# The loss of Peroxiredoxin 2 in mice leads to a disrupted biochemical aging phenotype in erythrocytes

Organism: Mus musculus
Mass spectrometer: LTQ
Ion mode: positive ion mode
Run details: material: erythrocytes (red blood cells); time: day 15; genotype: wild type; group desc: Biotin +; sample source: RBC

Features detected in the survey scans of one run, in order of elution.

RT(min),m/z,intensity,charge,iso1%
0.64,818.5,3.5e4,-,-
0.64,884.4,3.3e4,-,-
0.64,768.5,2.8e4,-,-
0.64,934.4,2.8e4,-,-
0.64,868.4,2.5e4,1,49
0.64,764.5,2.3e4,-,-
0.64,902.5,2.3e4,-,-
0.64,673.7,2.2e4,1,41
0.64,802.4,2.0e4,1,25
0.64,851.5,1.8e4,-,-
0.64,858.5,1.8e4,-,-
0.64,532.8,1.8e4,1,22
0.64,859.7,1.7e4,1,57
0.64,740.6,1.7e4,-,-
0.64,790.5,1.6e4,-,-
0.64,376.7,1.6e4,-,-
0.64,791.6,1.6e4,-,-
0.64,696.4,1.5e4,-,-
0.64,806.7,1.5e4,-,-
0.64,756.6,1.5e4,-,-
0.64,718.5,1.4e4,-,-
0.64,792.5,1.4e4,-,-
0.64,966.4,1.4e4,-,-
0.64,704.3,1.4e4,-,-
0.64,909.5,1.3e4,-,-
0.64,625.0,1.3e4,-,-
0.64,706.5,1.2e4,-,-
0.64,899.6,1.0e4,-,-
0.64,840.5,1.0e4,-,-
0.64,588.8,9.1e3,-,-
0.64,954.3,8.1e3,-,-
0.64,512.6,5.7e4,1,13
0.64,580.6,5.5e4,1,22
0.64,526.6,5.4e4,1,21
0.64,648.5,5.2e4,1,29
0.64,732.5,5.0e4,1,30
0.64,294.9,4.9e4,1,19
0.64,882.3,4.4e4,1,20
0.64,666.6,4.4e4,-,-
0.64,514.7,3.8e4,1,18
0.64,814.4,3.8e4,-,-
0.64,374.7,3.6e4,-,-
0.64,678.4,3.5e4,1,37
0.64,612.5,3.1e4,-,-
0.64,528.6,3.1e4,-,-
0.64,616.6,2.9e4,1,43
0.64,852.4,2.6e4,-,-
0.64,697.7,2.6e4,-,-
0.64,672.5,2.5e4,-,-
0.64,707.6,2.5e4,-,-
0.64,582.7,2.5e4,-,-
0.64,610.5,2.4e4,-,-
0.64,723.3,2.2e4,1,55
0.64,604.6,2.0e4,-,-
0.64,589.7,1.9e4,1,41
0.64,498.7,1.9e4,-,-
0.64,639.6,1.9e4,-,-
0.64,554.6,1.8e4,-,-
0.64,650.6,1.8e4,1,55
0.64,621.9,1.8e4,-,-
0.64,624.3,1.8e4,-,-
0.64,836.5,1.7e4,-,-
0.64,600.7,1.7e4,-,-
0.64,542.6,1.7e4,-,-
0.64,605.4,1.7e4,-,-
0.64,758.3,1.7e4,-,-
0.64,346.7,1.6e4,-,-
0.64,898.2,1.6e4,-,-
0.64,757.4,1.5e4,-,-
0.64,552.8,1.5e4,-,-
0.64,738.5,1.3e4,-,-
0.64,689.4,1.2e4,-,-
0.64,740.3,1.2e4,-,-
0.64,657.6,1.2e4,-,-
0.64,741.2,1.2e4,-,-
0.64,916.5,1.2e4,-,-
0.64,901.7,1.2e4,-,-
0.64,620.3,1.1e4,-,-
0.64,694.6,1.1e4,-,-
0.64,591.8,1.1e4,-,-
0.64,780.5,9.5e3,-,-
0.64,675.8,9.0e3,-,-
0.64,796.5,8.4e3,-,-
0.64,658.5,8.3e3,-,-
0.64,603.8,7.5e3,-,-
0.65,433.2,4.1e4,-,-
0.65,211.1,4.0e4,-,-
0.65,213.1,3.8e4,-,-
0.65,568.6,2.6e4,-,-
0.65,762.4,2.2e4,-,-
0.65,584.4,2.2e4,-,-
0.65,400.8,2.2e4,-,-
0.65,538.6,2.0e4,-,-
0.65,747.4,2.0e4,-,-
0.65,713.8,1.9e4,-,-
0.65,484.7,1.8e4,-,-
0.65,418.4,1.8e4,-,-
0.65,654.3,1.8e4,-,-
0.65,659.3,1.7e4,-,-
0.65,557.2,1.5e4,1,50
0.65,623.7,1.5e4,-,-
0.65,892.4,1.5e4,-,-
0.65,640.6,1.4e4,1,53
0.65,655.4,1.3e4,-,-
0.65,571.7,1.3e4,-,-
0.65,688.5,1.3e4,-,-
0.65,281.0,1.3e4,-,-
0.65,686.5,1.3e4,-,-
0.65,622.7,1.3e4,-,-
0.65,705.7,1.3e4,-,-
0.65,669.7,1.2e4,1,61
0.65,502.5,1.2e4,-,-
0.65,536.5,1.2e4,-,-
0.65,500.7,1.2e4,-,-
0.65,573.9,1.2e4,-,-
0.65,516.7,1.1e4,-,-
0.65,491.7,1.1e4,-,-
0.65,503.5,1.1e4,-,-
0.65,805.5,1.1e4,-,-
0.65,707.1,1.1e4,-,-
0.65,576.7,1.1e4,-,-
0.65,737.5,1.0e4,-,-
0.65,738.9,1.0e4,-,-
0.65,668.6,1.0e4,-,-
0.65,770.5,9.7e3,-,-
0.65,265.1,9.4e3,-,-
0.65,823.4,9.2e3,-,-
0.65,710.5,8.4e3,-,-
0.65,735.9,8.3e3,-,-
0.65,560.8,8.0e3,-,-
0.65,504.6,8.0e3,-,-
0.65,671.5,7.9e3,-,-
0.65,602.8,7.9e3,-,-
0.65,676.9,7.7e3,-,-
0.65,702.6,7.4e3,-,-
0.65,399.1,6.6e4,-,-
0.65,143.1,5.7e4,-,-
0.65,156.1,5.4e4,-,-
0.65,128.1,5.2e4,-,-
0.65,203.1,4.1e4,-,-
0.65,166.1,3.8e4,-,-
0.65,144.1,3.2e4,-,-
0.65,161.1,2.4e4,-,-
0.65,239.1,1.9e4,-,-
0.65,304.9,1.7e4,-,-
0.65,300.9,1.7e4,-,-
0.65,233.1,1.5e4,-,-
0.65,481.7,1.4e4,-,-
0.65,402.0,1.3e4,-,-
0.65,241.0,1.3e4,-,-
0.65,289.1,1.2e4,-,-
0.65,518.8,1.2e4,-,-
0.65,402.9,1.2e4,1,34
0.65,234.0,1.2e4,-,-
0.65,270.1,1.2e4,-,-
0.65,262.1,1.1e4,-,-
0.65,408.7,1.0e4,-,-
0.65,549.6,1.0e4,-,-
0.65,299.8,9.2e3,-,-
0.65,112.3,9.0e3,-,-
0.65,240.2,7.8e3,-,-
0.65,497.8,7.7e3,-,-
0.65,536.8,7.6e3,-,-
0.65,429.8,7.6e3,-,-
0.66,121.1,7.0e4,-,-
0.66,164.1,6.5e4,-,-
0.66,292.9,5.1e4,-,-
0.66,254.0,2.5e4,-,-
0.66,272.0,2.5e4,-,-
0.66,361.8,2.2e4,-,-
0.66,371.0,2.1e4,-,-
0.66,215.1,1.9e4,-,-
0.66,231.0,1.9e4,-,-
0.66,272.9,1.5e4,-,-
0.66,336.0,1.3e4,-,-
0.66,257.0,1.3e4,-,-
0.66,346.1,1.3e4,-,-
0.66,232.0,9.5e3,-,-
0.66,454.9,8.2e3,-,-
0.67,120.2,6.9e4,-,-
0.67,126.1,5.2e4,-,-
0.67,308.0,3.1e4,-,-
0.67,130.3,2.9e4,-,-
0.67,323.4,2.4e4,-,-
0.67,224.0,1.8e4,-,-
0.67,330.0,1.4e4,-,-
0.67,263.1,1.3e4,-,-
0.67,347.2,1.2e4,-,-
0.67,428.0,1.1e4,-,-
0.67,470.8,9.9e3,-,-
0.67,313.8,9.0e3,-,-
0.67,131.0,7.1e4,-,-
0.67,117.0,7.1e4,-,-
0.67,309.1,4.4e4,-,-
0.67,225.1,4.2e4,-,-
0.67,228.1,4.0e4,-,-
0.67,197.1,2.6e4,-,-
0.67,411.8,2.2e4,-,-
0.67,307.0,2.0e4,-,-
0.67,212.2,1.5e4,-,-
